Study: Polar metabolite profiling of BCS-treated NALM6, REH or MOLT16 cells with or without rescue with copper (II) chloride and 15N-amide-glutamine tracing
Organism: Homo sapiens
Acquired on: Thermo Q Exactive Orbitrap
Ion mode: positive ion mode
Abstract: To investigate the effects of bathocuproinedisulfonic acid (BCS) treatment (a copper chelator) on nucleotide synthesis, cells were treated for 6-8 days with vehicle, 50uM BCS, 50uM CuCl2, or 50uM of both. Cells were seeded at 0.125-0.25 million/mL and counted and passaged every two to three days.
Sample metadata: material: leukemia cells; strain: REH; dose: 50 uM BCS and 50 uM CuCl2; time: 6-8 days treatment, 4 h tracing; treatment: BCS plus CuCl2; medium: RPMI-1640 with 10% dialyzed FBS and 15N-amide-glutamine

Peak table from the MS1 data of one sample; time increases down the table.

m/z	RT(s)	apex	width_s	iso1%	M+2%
180.964	1132	4.5e5	16	-	-
288.195	1132	1.9e5	191	-	-
215.125	1132	1.4e5	6	-	-
215.223	1132	1.2e5	146	-	-
147.169	1132	1.1e5	22	-	-
168.954	1134	3.0e5	4	-	-
286.927	1134	2.8e5	19	-	-
250.891	1135	2.2e5	13	-	-
484.895	1135	1.7e5	16	-	-
115.123	1135	1.6e5	425	-	-
84.963	1136	4.7e5	12	-	-
290.883	1136	1.6e5	13	-	-
217.104	1136	1.5e5	13	-	-
212.033	1136	1.2e5	7	-	-
102.055	1138	5.2e5	223	-	-
170.950	1138	5.2e5	32	-	-
991.757	1138	4.4e5	25	-	-
128.968	1138	4.4e5	9	-	-
593.806	1138	4.1e5	16	-	-
316.919	1138	4.0e5	14	-	-
666.320	1138	3.7e5	26	-	-
168.939	1138	3.3e5	12	-	-
234.820	1138	2.8e5	17	-	-
311.218	1138	2.3e5	28	-	-
261.130	1138	2.1e5	19	-	-
464.842	1138	1.8e5	16	-	-
302.904	1138	1.7e5	9	-	-
85.219	1138	1.5e5	10	-	-
274.924	1139	6.0e5	20	-	-
297.920	1139	5.1e5	17	-	-
781.298	1139	4.1e5	22	-	-
824.762	1139	3.9e5	20	-	-
332.868	1139	3.8e5	22	-	-
747.827	1139	3.6e5	29	-	-
82.026	1139	3.3e5	29	-	-
532.833	1139	3.1e5	22	-	-
209.973	1139	2.9e5	28	-	-
843.296	1139	2.9e5	16	-	-
918.265	1139	2.4e5	23	-	-
837.720	1139	2.2e5	10	-	-
98.309	1139	1.8e5	6	-	-
163.133	1139	1.4e5	577	-	-
979.762	1141	8.8e5	22	-	-
633.847	1141	7.5e5	25	-	-
128.945	1141	7.0e5	17	-	-
528.856	1141	6.6e5	25	-	-
559.854	1141	5.9e5	22	-	-
292.875	1141	5.8e5	33	-	-
128.937	1141	4.8e5	26	-	-
949.261	1141	4.4e5	23	-	-
739.310	1141	4.1e5	26	-	-
972.716	1141	4.1e5	19	-	-
128.969	1141	4.0e5	26	-	-
72.758	1141	3.6e5	23	-	-
697.317	1141	3.6e5	29	78	-
582.338	1141	2.9e5	22	-	-
104.008	1141	2.8e5	35	-	-
888.736	1141	2.8e5	23	-	-
356.912	1141	2.5e5	22	-	-
82.089	1141	2.0e5	12	-	-
248.931	1141	1.8e5	13	-	-
612.861	1141	1.5e5	17	-	-
200.184	1141	1.4e5	27	-	-
80.085	1141	1.3e5	12	-	-
435.854	1142	9.0e5	17	-	-
274.897	1142	8.4e5	29	-	-
645.808	1142	8.0e5	25	-	-
656.800	1142	7.5e5	22	-	-
848.713	1142	6.6e5	19	-	-
709.779	1142	5.5e5	10	-	-
686.325	1142	4.7e5	28	-	-
128.940	1142	4.5e5	25	-	-
168.954	1142	4.4e5	20	-	-
169.980	1142	4.4e5	19	-	-
970.743	1142	4.4e5	19	-	-
834.284	1142	4.0e5	14	-	-
762.759	1142	3.9e5	17	-	-
644.338	1142	3.8e5	20	-	-
413.265	1142	3.3e5	22	-	-
398.839	1142	3.1e5	26	-	-
266.172	1142	2.9e5	59	-	-
602.349	1142	2.2e5	13	-	-
98.310	1142	2.2e5	13	-	-
418.960	1142	2.2e5	33	-	-
438.832	1142	2.2e5	29	-	-
334.865	1142	2.2e5	17	-	-
274.786	1142	2.1e5	17	-	-
72.757	1142	2.0e5	28	-	-
250.948	1142	1.7e5	16	-	-
70.753	1142	1.5e5	26	-	-
73.195	1142	1.4e5	13	-	-
950.733	1144	9.2e5	20	-	-
687.796	1144	8.1e5	16	-	-
959.752	1144	7.9e5	17	-	-
932.701	1144	7.7e5	19	-	-
954.679	1144	7.6e5	23	-	-
497.856	1144	7.2e5	19	-	-
910.719	1144	6.5e5	19	-	-
813.771	1144	5.4e5	20	-	-
771.778	1144	5.0e5	22	-	-
740.781	1144	4.7e5	13	-	-
865.280	1144	4.2e5	20	-	-
695.846	1144	3.9e5	23	-	-
708.309	1144	3.2e5	19	-	-
678.764	1144	3.2e5	17	-	-
889.742	1144	2.9e5	20	-	-
981.735	1144	2.8e5	14	-	-
638.794	1144	2.7e5	23	-	-
70.754	1144	2.7e5	23	-	-
700.763	1144	2.5e5	22	-	-
77.643	1144	2.5e5	26	-	-
128.932	1144	2.3e5	14	-	-
73.196	1144	2.3e5	20	-	-
540.349	1144	2.3e5	12	-	-
976.661	1144	2.3e5	22	-	-
128.981	1144	2.0e5	12	-	-
128.975	1144	2.0e5	33	-	-
91.421	1144	1.9e5	22	-	-
718.799	1145	8.4e5	16	-	-
875.770	1145	8.4e5	19	-	-
802.779	1145	6.7e5	17	-	-
340.859	1145	6.2e5	29	-	-
583.809	1145	5.5e5	17	-	-
398.883	1145	5.5e5	25	-	-
340.902	1145	5.5e5	29	-	-
886.758	1145	5.4e5	19	-	-
413.858	1145	4.6e5	25	-	-
625.800	1145	4.1e5	19	-	-
70.315	1145	3.6e5	19	-	-
380.848	1145	3.5e5	19	-	-
938.276	1145	3.4e5	14	-	-
750.296	1145	3.4e5	10	-	-
635.319	1145	2.9e5	20	-	-
801.309	1145	2.9e5	12	-	-
75.200	1145	2.9e5	22	-	-
815.744	1145	2.7e5	9	-	-
105.042	1145	2.6e5	20	-	-
294.872	1145	2.4e5	28	-	-
100.752	1145	2.0e5	23	-	-
86.974	1145	1.6e5	22	-	-
917.764	1147	8.4e5	19	-	-
862.806	1147	7.7e5	26	-	-
590.855	1147	7.5e5	13	-	-
554.812	1147	6.6e5	20	-	-
667.791	1147	5.9e5	9	-	-
625.784	1147	5.2e5	28	-	-
663.845	1147	5.1e5	23	-	-
870.696	1147	4.2e5	26	-	-
634.847	1147	3.9e5	28	-	-
812.300	1147	3.7e5	23	77	-
393.862	1147	3.7e5	19	-	-
298.921	1147	3.5e5	19	-	-
793.761	1147	3.4e5	7	-	-
907.274	1147	3.2e5	22	-	-
79.647	1147	2.8e5	20	-	-
624.327	1147	2.8e5	22	-	-
919.736	1147	2.5e5	17	-	-
699.765	1147	2.4e5	17	-	-
317.915	1147	2.3e5	19	-	-
70.315	1147	1.9e5	28	-	-
467.342	1147	1.9e5	10	-	-
833.782	1148	9.1e5	17	-	-
946.787	1148	8.7e5	22	-	-
926.783	1148	7.6e5	23	-	-
705.833	1148	6.1e5	13	-	-
442.900	1148	5.9e5	28	-	-
823.292	1148	5.2e5	13	100	-
509.850	1148	5.0e5	25	-	-
728.319	1148	4.8e5	17	-	-
939.748	1148	4.7e5	22	-	-
678.809	1148	3.4e5	22	-	-
792.290	1148	3.2e5	17	-	-
835.755	1148	3.1e5	28	-	-
783.773	1148	3.0e5	23	-	-
960.254	1148	2.8e5	17	-	-
660.776	1148	2.7e5	20	-	-
876.272	1148	2.6e5	28	-	-
593.330	1148	2.6e5	19	-	-
88.978	1148	2.3e5	10	-	-
77.204	1148	1.7e5	28	-	-
603.820	1149	8.4e5	22	-	-
866.753	1149	7.9e5	23	-	-
488.841	1149	6.3e5	23	-	-
594.804	1149	5.6e5	13	-	-
637.793	1149	5.3e5	20	-	-
477.845	1149	5.2e5	19	-	-
770.307	1149	5.1e5	25	-	-
572.804	1149	4.7e5	17	-	-
655.329	1149	4.6e5	26	-	-
510.851	1149	4.3e5	25	-	-
675.334	1149	4.0e5	20	-	-
340.898	1149	3.9e5	26	-	-
896.281	1149	3.8e5	6	79	-
929.759	1149	3.5e5	22	-	-
633.345	1149	3.1e5	10	-	-
961.725	1149	3.1e5	10	-	-
203.223	1149	3.0e5	52	-	-
133.080	1149	2.5e5	607	-	-
845.771	1149	2.1e5	26	-	-
193.131	1149	2.1e5	22	-	-
422.883	1149	2.1e5	12	-	-
226.905	1149	1.9e5	33	-	-
79.646	1149	1.8e5	28	-	-
75.199	1149	1.5e5	23	-	-
77.642	1149	1.3e5	23	-	-
729.789	1151	6.5e5	23	-	-
466.855	1151	5.8e5	19	-	-
128.966	1151	5.5e5	10	-	-
801.810	1151	5.1e5	23	48	-
855.759	1151	4.5e5	26	-	-
718.829	1151	3.9e5	23	-	-
854.288	1151	3.6e5	22	83	-
751.768	1151	3.6e5	20	-	-
717.327	1151	3.6e5	23	-	-
711.752	1151	3.1e5	26	-	-
865.780	1151	2.8e5	6	-	-
447.347	1151	2.8e5	17	-	-
613.335	1151	2.7e5	22	-	-
740.813	1151	1.8e5	12	-	-
84.964	1152	5.3e5	22	-	-
234.933	1152	3.7e5	15	-	-
106.972	1152	3.6e5	29	-	-
292.907	1152	2.4e5	20	-	-
234.823	1152	2.4e5	30	-	-
378.878	1152	2.3e5	36	-	-
562.328	1152	2.2e5	20	-	-
897.753	1154	3.5e5	25	-	-
425.286	1154	2.7e5	41	-	-
980.264	1154	2.7e5	9	-	-
750.796	1154	2.3e5	10	-	-
268.893	1155	1.3e5	20	-	-
141.139	1157	1.6e5	46	-	-
119.086	1158	6.0e5	228	-	-
117.102	1158	1.3e5	43	-	-
286.927	1160	2.3e5	20	-	-
123.056	1160	2.2e5	48	-	-
312.906	1161	1.1e5	16	-	-
420.318	1161	9.7e4	40	-	-
215.125	1163	1.2e5	9	-	-
89.107	1163	1.2e5	31	-	-
186.912	1163	8.9e4	6	-	-
84.056	1163	8.8e4	13	-	-
135.081	1164	7.2e5	279	-	-
327.007	1164	1.3e5	40	-	-
88.022	1164	1.2e5	40	-	-
433.330	1164	1.1e5	39	-	-
444.850	1164	8.8e4	13	-	-
313.142	1164	7.9e4	27	-	-
484.895	1165	2.2e5	31	-	-
415.008	1165	2.1e5	43	-	-
163.112	1165	1.9e5	55	-	-
331.208	1165	1.6e5	10	-	-
206.943	1165	1.4e5	16	-	-
276.195	1165	1.1e5	38	-	-
217.105	1165	1.0e5	22	-	-
167.154	1165	8.2e4	39	-	-
398.871	1165	8.1e4	15	-	-
140.972	1167	4.8e5	27	-	-
212.165	1167	1.4e5	40	-	-
261.130	1167	1.3e5	21	-	-
136.112	1167	9.3e4	36	-	-
129.102	1167	8.2e4	35	-	-
251.185	1167	7.4e4	35	-	-
172.133	1168	1.9e5	45	-	-
239.149	1168	1.7e5	42	-	-
115.123	1168	1.5e5	46	-	-
144.982	1168	1.4e5	42	-	-
886.760	1168	1.1e5	13	-	-
128.994	1170	2.5e5	18	-	-
120.066	1170	8.3e4	35	-	-
143.154	1170	8.1e4	27	-	-
279.158	1171	2.6e5	56	-	-
189.197	1173	9.9e4	40	-	-
180.087	1173	9.1e4	36	-	-
237.163	1174	1.4e5	39	-	-
162.076	1174	1.2e5	39	-	-
157.134	1174	8.6e4	36	-	-
200.184	1176	1.1e5	42	-	-
830.778	1176	8.9e4	7	-	-
170.118	1176	8.0e4	39	-	-
226.180	1177	5.7e5	40	-	-
125.071	1177	1.4e5	42	-	-
674.742	1177	1.2e5	11	-	-
568.783	1179	3.2e5	12	-	-
502.813	1179	3.2e5	12	-	-
670.802	1179	1.4e5	12	-	-
524.821	1179	1.4e5	11	-	-
630.782	1179	1.3e5	12	-	-
608.777	1179	1.3e5	11	-	-
692.780	1179	1.2e5	12	-	-
714.763	1179	1.2e5	11	-	-
754.778	1179	1.0e5	9	-	-
922.749	1179	8.9e4	9	-	-
396.873	1179	8.9e4	15	-	-
838.761	1179	8.7e4	11	-	-
900.765	1179	8.2e4	8	-	-
798.744	1179	8.1e4	11	-	-
816.783	1179	8.1e4	11	-	-
396.847	1180	7.2e5	14	-	-
462.820	1180	5.6e5	11	-	-
418.855	1180	2.2e5	12	-	-
228.195	1180	2.2e5	42	-	-
440.838	1180	1.8e5	12	-	-
502.839	1180	1.5e5	12	-	-
608.803	1180	1.3e5	12	-	-
586.820	1180	1.3e5	11	-	-
480.856	1180	1.3e5	14	-	-
648.819	1180	1.2e5	11	-	-
268.901	1180	1.2e5	14	-	-
652.765	1180	1.2e5	12	-	-
546.805	1180	1.1e5	11	-	-
199.145	1180	1.1e5	36	-	-
564.837	1180	1.0e5	14	-	-
732.801	1180	9.7e4	11	-	-
144.933	1180	7.5e4	21	-	-
736.746	1180	7.3e4	11	-	-
334.873	1182	3.2e5	14	-	-
224.912	1182	1.9e5	15	-	-
584.757	1182	1.7e5	11	-	-
312.891	1182	1.5e5	17	-	-
147.169	1182	1.1e5	36	-	-
184.181	1182	1.1e5	40	-	-
542.859	1182	1.1e5	15	-	-
646.756	1182	1.0e5	11	-	-
708.755	1182	9.6e4	9	-	-
624.773	1182	9.2e4	9	-	-
144.934	1182	9.1e4	20	-	-
690.716	1182	8.8e4	8	-	-
580.812	1182	8.5e4	12	-	-
748.770	1182	7.7e4	11	-	-
212.095	1183	7.8e5	38	-	-
412.821	1183	5.0e5	11	-	-
478.793	1183	4.3e5	9	-	-
518.787	1183	1.9e5	11	-	-
456.812	1183	1.7e5	11	-	-
686.772	1183	1.3e5	8	-	-
540.796	1183	1.2e5	9	-	-
228.909	1183	1.1e5	17	-	-
144.922	1183	1.0e5	18	-	-
664.793	1183	1.0e5	8	-	-
518.813	1183	9.7e4	11	-	-
562.776	1183	9.4e4	9	-	-
668.741	1183	8.6e4	9	-	-
602.795	1183	8.5e4	12	-	-
414.819	1183	7.6e4	9	-	-
684.710	1183	7.5e4	11	-	-
764.745	1183	7.3e4	11	-	-
372.828	1185	6.4e5	14	-	-
600.732	1185	1.5e5	9	-	-
308.855	1185	1.5e5	14	-	-
534.762	1185	1.3e5	11	-	-
434.829	1185	1.3e5	12	-	-
227.183	1185	1.1e5	39	-	-
558.829	1185	1.0e5	14	-	-
702.746	1185	1.0e5	11	-	-
496.831	1185	9.9e4	14	-	-
186.918	1185	9.4e4	18	-	-
662.732	1185	8.3e4	9	-	-
640.748	1185	8.3e4	9	-	-
309.226	1185	8.2e4	39	-	-
494.768	1186	2.8e5	12	-	-
350.847	1186	2.3e5	14	-	-
472.786	1186	1.2e5	14	-	-
618.765	1186	1.0e5	9	-	-
718.721	1186	9.3e4	11	-	-
374.826	1186	9.2e4	14	-	-
596.786	1186	9.2e4	12	-	-
556.766	1186	7.5e4	12	-	-
196.938	1186	7.3e4	23	-	-
388.803	1188	4.9e5	17	-	-
428.795	1188	3.7e5	14	-	-
450.804	1188	1.2e5	17	-	-
328.865	1188	1.2e5	18	-	-
616.702	1188	1.1e5	11	-	-
390.800	1188	1.0e5	15	-	-
632.677	1188	9.3e4	14	-	-
550.737	1188	8.7e4	12	-	-
534.787	1188	8.3e4	12	-	-
678.701	1188	8.3e4	9	-	-
430.793	1188	8.0e4	14	-	-
594.725	1188	8.0e4	12	-	-
680.763	1188	7.6e4	14	-	-
510.742	1189	2.3e5	15	-	-
80.954	1189	1.8e5	20	-	-
250.050	1189	1.8e5	23	-	-
202.892	1189	1.8e5	17	-	-
512.805	1189	1.3e5	14	-	-
488.761	1189	1.1e5	17	-	-
574.804	1189	1.1e5	15	-	-
244.883	1189	9.1e4	17	-	-
696.738	1189	8.9e4	12	-	-
156.946	1189	8.2e4	21	-	-
512.740	1189	7.7e4	14	-	-
572.741	1189	7.4e4	11	-	-
322.831	1191	8.8e5	17	-	-
444.769	1191	2.5e5	15	-	-
612.757	1191	1.0e5	15	-	-
712.713	1191	9.0e4	14	-	-
634.739	1191	7.9e4	11	-	-
734.696	1191	7.9e4	15	-	-
